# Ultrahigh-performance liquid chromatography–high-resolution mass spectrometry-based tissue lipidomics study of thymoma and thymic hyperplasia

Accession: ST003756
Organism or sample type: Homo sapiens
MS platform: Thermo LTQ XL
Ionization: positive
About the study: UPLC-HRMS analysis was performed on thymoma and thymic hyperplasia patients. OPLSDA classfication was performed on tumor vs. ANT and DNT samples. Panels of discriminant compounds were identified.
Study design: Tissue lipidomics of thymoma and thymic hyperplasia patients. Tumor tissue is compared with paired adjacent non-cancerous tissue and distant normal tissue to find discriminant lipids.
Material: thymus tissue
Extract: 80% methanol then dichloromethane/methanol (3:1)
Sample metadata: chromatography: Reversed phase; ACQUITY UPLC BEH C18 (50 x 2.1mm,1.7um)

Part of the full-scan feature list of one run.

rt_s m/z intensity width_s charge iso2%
258 429.366 2.8e3 32 - -
259 429.472 3.6e3 23 - -
259 800.132 3.4e3 27 - -
259 471.414 3.1e3 41 - -
260 114.091 9.3e3 24 - -
260 157.134 6.7e3 24 - -
261 338.329 5.2e3 39 - -
261 239.147 3.2e3 43 - -
261 436.349 2.8e3 7 - -
262 198.163 7.6e3 37 - -
262 453.387 3.5e3 29 - -
263 698.498 9.3e3 17 - -
263 392.293 2.9e3 14 - -
264 670.467 9.9e3 12 - -
264 385.361 4.9e3 39 - -
266 200.036 5.9e3 5 - -
266 722.680 4.6e3 8 1 -
266 464.518 4.1e3 17 - -
266 386.348 3.6e3 6 - -
266 966.309 3.4e3 29 - -
266 858.479 3.2e3 6 - -
266 384.381 3.0e3 43 - -
266 384.400 3.0e3 26 - -
268 726.529 5.8e3 8 1 -
268 384.324 4.2e3 51 - -
269 429.421 7.1e3 16 - -
269 699.501 4.4e3 17 - -
269 521.380 4.4e3 8 - -
269 537.354 3.1e3 7 - -
270 496.507 3.1e3 7 - -
272 429.392 8.8e3 13 1 -
272 402.349 6.5e3 6 - -
272 200.036 5.4e3 26 - -
272 194.061 3.0e3 12 - -
273 429.396 1.1e4 14 1 -
273 161.071 3.8e3 17 - -
275 427.356 6.9e3 12 - -
275 686.181 5.2e3 16 - -
275 385.339 4.7e3 35 - -
276 966.359 2.9e3 11 - -
277 428.365 2.9e4 10 1 -
278 457.436 2.8e4 100 - -
278 675.542 3.8e3 12 1 -
279 384.337 1.6e4 32 1 -
279 429.418 1.1e4 34 1 -
279 339.333 3.2e3 29 - -
280 447.382 1.7e4 8 1 -
280 384.375 4.4e3 12 - -
280 443.351 4.2e3 18 - -
280 429.497 3.6e3 14 - -
281 151.035 1.4e4 16 - -
282 436.349 3.5e3 7 - -
283 452.519 3.7e4 7 1 -
283 429.395 9.4e3 5 - -
283 485.467 7.4e3 81 1 -
283 413.266 4.7e3 53 - -
283 385.362 4.6e3 19 - -
283 151.061 4.6e3 12 - -
283 680.597 2.9e3 12 - -
283 966.371 2.9e3 7 - -
284 368.425 9.4e3 36 - -
287 384.331 5.1e3 4 - -
288 584.560 1.5e4 7 1 -
288 526.518 3.2e3 10 - -
288 442.399 3.1e3 85 - -
290 312.363 3.1e3 33 - -
293 137.046 1.5e4 34 - -
293 429.511 3.4e3 6 - -
294 526.525 3.8e3 9 - -
295 429.422 5.0e3 11 1 -
295 182.165 3.4e3 48 - -
296 200.032 5.7e3 5 - -
296 385.362 3.0e3 20 - -
296 481.472 2.9e3 19 - -
300 708.510 2.9e3 16 - -
301 384.339 1.1e4 5 - -
301 429.395 7.7e3 17 - -
301 552.545 3.9e3 10 - -
302 701.558 1.8e4 8 1 -
302 198.158 8.6e3 5 - -
302 751.565 3.3e3 5 - -
303 507.488 1.4e4 9 1 -
303 830.568 1.3e4 30 - -
303 766.555 3.0e3 8 - -
303 429.432 2.9e3 15 - -
304 221.060 9.7e3 30 - -
304 384.364 8.3e3 10 - -
304 160.181 4.8e3 17 - -
304 429.366 3.9e3 12 - -
304 386.360 3.3e3 19 - -
304 490.533 3.0e3 25 - -
305 730.536 2.1e4 12 1 -
305 384.326 9.2e3 12 - -
305 384.372 8.8e3 15 - -
305 138.091 5.3e3 12 - -
305 268.076 5.3e3 18 - -
305 677.692 5.0e3 16 - -
305 191.086 4.4e3 8 - -
305 272.222 4.2e3 13 - -
305 339.334 3.8e3 23 - -
